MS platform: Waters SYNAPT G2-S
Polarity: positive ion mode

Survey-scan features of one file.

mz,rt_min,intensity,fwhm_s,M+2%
219.139,2.69,1.3e3,15,-
145.102,2.69,9.9e2,11,-
293.043,2.69,7.4e2,12,-
143.086,2.69,6.4e2,8,-
263.164,2.69,4.2e2,7,-
414.248,2.69,4.1e2,13,-
287.146,2.72,5.1e3,6,-
351.017,2.72,2.1e3,14,-
259.097,2.72,1.6e3,6,-
273.167,2.72,1.2e3,7,-
353.217,2.72,1.2e3,6,-
306.133,2.72,9.3e2,13,-
292.121,2.72,8.2e2,7,-
203.107,2.72,7.7e2,8,-
229.142,2.72,5.5e2,13,-
325.199,2.74,1.7e3,4,-
223.132,2.74,1.6e3,5,-
383.132,2.74,8.1e2,5,-
212.073,2.74,7.0e2,4,-
282.133,2.74,5.8e2,6,-
265.143,2.74,4.5e2,12,-
249.124,2.76,4.7e3,3,-
148.079,2.76,3.0e3,6,-
221.129,2.76,3.0e3,3,-
161.108,2.76,2.7e3,3,-
225.124,2.76,2.5e3,3,-
179.118,2.76,1.6e3,4,-
198.113,2.76,1.3e3,7,-
249.186,2.76,9.1e2,6,-
221.154,2.76,7.1e2,23,-
180.102,2.76,5.6e2,16,-
246.044,2.77,4.6e3,4,-
186.092,2.77,3.7e3,3,-
174.058,2.77,3.1e3,5,-
385.148,2.77,2.5e3,3,-
484.091,2.77,2.1e3,4,-
439.143,2.77,2.0e3,3,-
118.066,2.77,1.7e3,4,-
120.996,2.77,1.6e3,6,-
190.087,2.77,1.5e3,4,-
169.123,2.77,1.5e3,6,-
465.100,2.77,9.5e2,7,-
117.996,2.77,7.3e2,4,-
103.055,2.77,6.1e2,4,-
346.222,2.79,6.3e3,5,-
501.173,2.79,5.8e3,5,-
285.149,2.79,3.0e3,6,-
107.050,2.79,2.7e3,4,-
287.092,2.79,1.8e3,4,-
463.086,2.79,1.8e3,4,-
362.172,2.79,9.0e2,7,-
369.151,2.79,7.5e2,7,-
158.062,2.79,7.2e2,3,-
188.108,2.79,5.3e2,11,-
101.042,2.79,5.2e2,5,-
177.091,2.79,4.9e2,13,-
176.071,2.79,4.2e2,9,-
287.147,2.81,2.4e3,5,-
159.081,2.81,1.7e3,4,-
147.081,2.81,1.3e3,4,-
236.167,2.81,9.2e2,7,-
173.097,2.81,7.6e2,6,-
301.120,2.81,7.3e2,4,-
279.120,2.81,6.9e2,12,-
153.055,2.81,6.6e2,19,-
220.139,2.81,5.1e2,4,-
397.149,2.81,4.5e2,7,-
175.148,2.83,3.0e3,4,-
285.076,2.83,2.9e3,4,-
189.128,2.83,2.5e3,4,-
383.170,2.83,1.9e3,6,-
423.162,2.83,1.9e3,4,-
239.127,2.83,1.3e3,5,-
131.086,2.83,1.2e3,5,-
195.102,2.83,7.9e2,5,-
341.195,2.83,4.6e2,12,-
457.204,2.84,3.1e3,4,-
371.168,2.84,2.5e3,5,-
237.149,2.84,2.4e3,7,-
255.159,2.84,1.8e3,4,-
191.107,2.84,1.6e3,4,-
177.128,2.84,6.8e2,16,-
268.155,2.86,3.3e3,4,-
250.144,2.86,2.8e3,4,-
175.112,2.86,1.5e3,5,-
290.137,2.86,1.1e3,6,-
295.188,2.86,1.1e3,5,-
147.118,2.86,1.1e3,8,-
236.092,2.86,6.6e2,7,-
279.159,2.86,4.4e2,14,-
149.060,2.88,6.5e3,5,-
235.108,2.88,4.9e3,4,-
233.129,2.88,4.1e3,4,-
331.127,2.88,3.9e3,4,-
134.097,2.88,2.6e3,4,-
121.065,2.88,2.3e3,4,-
257.081,2.88,1.9e3,4,-
191.118,2.88,1.9e3,3,-
181.050,2.88,1.8e3,5,-
192.102,2.88,1.7e3,4,-
